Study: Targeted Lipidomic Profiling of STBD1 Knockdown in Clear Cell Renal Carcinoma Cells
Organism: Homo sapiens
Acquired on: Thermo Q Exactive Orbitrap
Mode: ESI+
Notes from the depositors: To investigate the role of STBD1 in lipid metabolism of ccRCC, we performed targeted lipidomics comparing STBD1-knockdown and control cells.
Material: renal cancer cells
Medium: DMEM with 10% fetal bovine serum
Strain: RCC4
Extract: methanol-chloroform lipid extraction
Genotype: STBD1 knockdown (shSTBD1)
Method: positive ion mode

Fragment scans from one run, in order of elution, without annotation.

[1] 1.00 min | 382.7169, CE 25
m/z 119.0859 (I=100)  m/z 97.4829 (I=33)  m/z 288.6266 (I=23)  m/z 187.1508 (I=23)  m/z 250.3297 (I=23)  m/z 98.7478 (I=23)

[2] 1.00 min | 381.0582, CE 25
m/z 97.4821 (I=100)  m/z 119.0857 (I=81)  m/z 98.2258 (I=56)  m/z 104.6529 (I=53)  m/z 200.7247 (I=51)  m/z 194.7059 (I=49)  m/z 79.5636 (I=46)  m/z 151.3577 (I=46)

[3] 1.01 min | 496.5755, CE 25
m/z 438.1955 (I=100)  m/z 437.1920 (I=77)  m/z 102.1281 (I=49)  m/z 89.0603 (I=45)  m/z 283.1761 (I=36)  m/z 160.9194 (I=30)  m/z 389.0719 (I=30)

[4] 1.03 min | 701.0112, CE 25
m/z 365.3336 (I=100)  m/z 187.0395 (I=98)  m/z 203.1787 (I=96)  m/z 298.0745 (I=95)  m/z 484.3959 (I=92)

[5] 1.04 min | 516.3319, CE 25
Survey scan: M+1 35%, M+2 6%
m/z 102.1283 (I=100)  m/z 119.0859 (I=12)  m/z 85.1019 (I=5)

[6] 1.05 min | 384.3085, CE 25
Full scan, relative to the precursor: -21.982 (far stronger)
m/z 384.3085 (I=100)  m/z 119.0859 (I=1)

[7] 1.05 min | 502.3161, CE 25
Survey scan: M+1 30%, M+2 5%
m/z 88.1127 (I=100)

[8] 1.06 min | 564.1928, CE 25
m/z 119.0857 (I=100)  m/z 150.0141 (I=37)  m/z 392.7777 (I=31)  m/z 419.0830 (I=30)

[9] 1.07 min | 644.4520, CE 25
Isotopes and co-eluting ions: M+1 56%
m/z 230.2481 (I=100)

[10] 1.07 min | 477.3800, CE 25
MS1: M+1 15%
m/z 102.1283 (I=100)

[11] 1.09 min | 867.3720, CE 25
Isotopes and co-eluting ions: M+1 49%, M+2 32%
m/z 453.1678 (I=100)

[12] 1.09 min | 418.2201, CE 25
m/z 119.0859 (I=100)  m/z 120.0893 (I=88)  m/z 121.0926 (I=26)

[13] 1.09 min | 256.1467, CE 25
m/z 102.0919 (I=100)  m/z 88.0764 (I=93)

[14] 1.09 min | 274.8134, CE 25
m/z 256.2637 (I=100)  m/z 106.0868 (I=86)  m/z 88.0764 (I=78)  m/z 102.0919 (I=27)

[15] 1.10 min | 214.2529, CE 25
m/z 214.2531 (I=100)  m/z 214.0067 (I=1)  m/z 214.2196 (I=1)  m/z 214.2114 (I=1)

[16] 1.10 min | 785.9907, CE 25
m/z 607.2554 (I=100)  m/z 581.1696 (I=97)  m/z 80.0392 (I=94)  m/z 494.9361 (I=90)  m/z 291.8491 (I=83)  m/z 94.9486 (I=81)

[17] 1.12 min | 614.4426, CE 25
m/z 200.2375 (I=100)  m/z 480.3320 (I=8)  m/z 133.0858 (I=4)

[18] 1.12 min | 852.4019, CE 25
m/z 437.1937 (I=100)  m/z 438.1972 (I=96)  m/z 91.9690 (I=4)  m/z 148.8308 (I=4)

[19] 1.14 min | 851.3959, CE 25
m/z 437.1935 (I=100)  m/z 437.1349 (I=6)

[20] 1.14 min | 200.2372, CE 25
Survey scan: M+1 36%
m/z 200.2374 (I=100)  m/z 85.1019 (I=2)

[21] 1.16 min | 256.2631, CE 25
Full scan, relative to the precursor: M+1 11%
m/z 256.2635 (I=100)  m/z 88.0764 (I=1)

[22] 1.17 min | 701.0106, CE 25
m/z 474.7306 (I=100)  m/z 427.6911 (I=96)  m/z 408.8126 (I=89)  m/z 354.6802 (I=87)  m/z 396.4847 (I=81)  m/z 329.1108 (I=79)  m/z 264.9136 (I=77)  m/z 356.0632 (I=77)

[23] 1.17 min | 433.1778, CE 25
m/z 119.0859 (I=100)  m/z 120.0890 (I=12)  m/z 135.0804 (I=8)

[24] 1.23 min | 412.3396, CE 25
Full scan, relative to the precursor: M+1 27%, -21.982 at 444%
m/z 412.3400 (I=100)  m/z 103.0874 (I=1)  m/z 103.0800 (I=1)

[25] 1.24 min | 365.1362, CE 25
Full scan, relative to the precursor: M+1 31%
m/z 365.1364 (I=100)  m/z 97.4844 (I=9)  m/z 97.4791 (I=7)  m/z 187.8376 (I=6)  m/z 97.4512 (I=5)  m/z 85.4323 (I=5)

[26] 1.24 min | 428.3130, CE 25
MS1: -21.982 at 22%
m/z 428.3130 (I=100)  m/z 79.0144 (I=15)  m/z 418.1202 (I=15)  m/z 249.1811 (I=14)  m/z 346.2050 (I=14)  m/z 173.1304 (I=14)

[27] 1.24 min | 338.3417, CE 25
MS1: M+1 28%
m/z 338.3412 (I=100)  m/z 88.1128 (I=74)  m/z 303.3060 (I=28)  m/z 97.1015 (I=23)  m/z 83.0863 (I=20)  m/z 321.3156 (I=19)  m/z 111.1171 (I=18)  m/z 315.7429 (I=17)  m/z 167.1938 (I=16)  m/z 95.0860 (I=15)
m/z 135.1177 (I=15)  m/z 142.1233 (I=15)  m/z 121.1013 (I=14)  m/z 146.8891 (I=12)

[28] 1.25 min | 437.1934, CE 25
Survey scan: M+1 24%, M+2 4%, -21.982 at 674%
m/z 437.1938 (I=100)  m/z 303.1213 (I=1)

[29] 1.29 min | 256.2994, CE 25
m/z 256.3000 (I=100)  m/z 212.2374 (I=5)  m/z 102.0923 (I=2)  m/z 88.0760 (I=2)

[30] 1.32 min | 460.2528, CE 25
m/z 119.0859 (I=100)  m/z 135.0806 (I=22)  m/z 415.2100 (I=7)
